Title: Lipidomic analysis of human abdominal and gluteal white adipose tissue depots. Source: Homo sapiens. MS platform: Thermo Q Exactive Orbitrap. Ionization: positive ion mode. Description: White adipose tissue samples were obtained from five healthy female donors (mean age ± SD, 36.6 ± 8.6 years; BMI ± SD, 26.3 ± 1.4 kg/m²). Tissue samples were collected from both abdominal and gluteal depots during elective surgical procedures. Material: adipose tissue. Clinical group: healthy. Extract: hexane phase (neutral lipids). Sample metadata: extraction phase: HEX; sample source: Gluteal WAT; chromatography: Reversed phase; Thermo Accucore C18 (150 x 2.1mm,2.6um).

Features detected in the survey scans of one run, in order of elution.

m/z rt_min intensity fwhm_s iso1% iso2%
842.6574 17.69 1.1e6 24 - -
799.6853 17.69 6.2e5 29 - -
942.6868 17.69 5.5e5 18 - -
773.6657 17.69 5.1e5 16 - -
729.6728 17.69 4.4e5 31 - -
531.4089 17.69 1.9e5 26 - -
968.8200 17.69 1.6e5 13 - -
517.4282 17.73 8.0e5 26 37 -
888.6532 17.73 1.8e5 13 - -
913.7678 17.78 9.5e5 26 - -
932.6561 17.78 3.5e5 37 - -
540.4481 17.78 2.8e5 112 - -
551.5039 17.78 2.4e5 26 - -
291.2534 17.78 2.4e5 37 - -
654.5685 17.78 1.8e5 26 - -
923.7111 17.82 1.3e6 34 71 -
913.6681 17.82 4.0e5 37 - -
313.2379 17.82 2.4e5 793 - -
779.6229 17.82 2.0e5 18 - -
861.6408 17.86 4.3e5 11 - -
939.6860 17.86 3.2e5 42 - -
453.3960 17.86 2.4e5 18 - -
280.1631 17.86 2.1e5 18 - -
624.8480 17.86 1.6e5 24 - -
944.8270 17.91 1.5e6 34 71 -
887.7526 17.91 1.3e6 31 - -
967.6996 17.91 7.3e5 26 57 -
943.7588 17.91 3.6e5 11 - -
425.1356 17.91 1.8e5 18 - -
314.1474 17.91 1.7e5 29 - -
825.6395 17.95 1.5e6 24 56 21
949.7269 17.95 1.0e6 21 75 -
773.6065 17.95 9.7e5 18 57 30
851.6554 17.95 9.2e5 21 62 -
971.7917 17.95 9.2e5 24 53 -
894.8484 17.95 6.1e5 24 - -
603.5353 17.95 6.1e5 24 - -
803.7674 17.95 4.0e5 18 - -
951.7959 17.95 3.1e5 24 - -
352.8981 17.95 3.1e5 45 - -
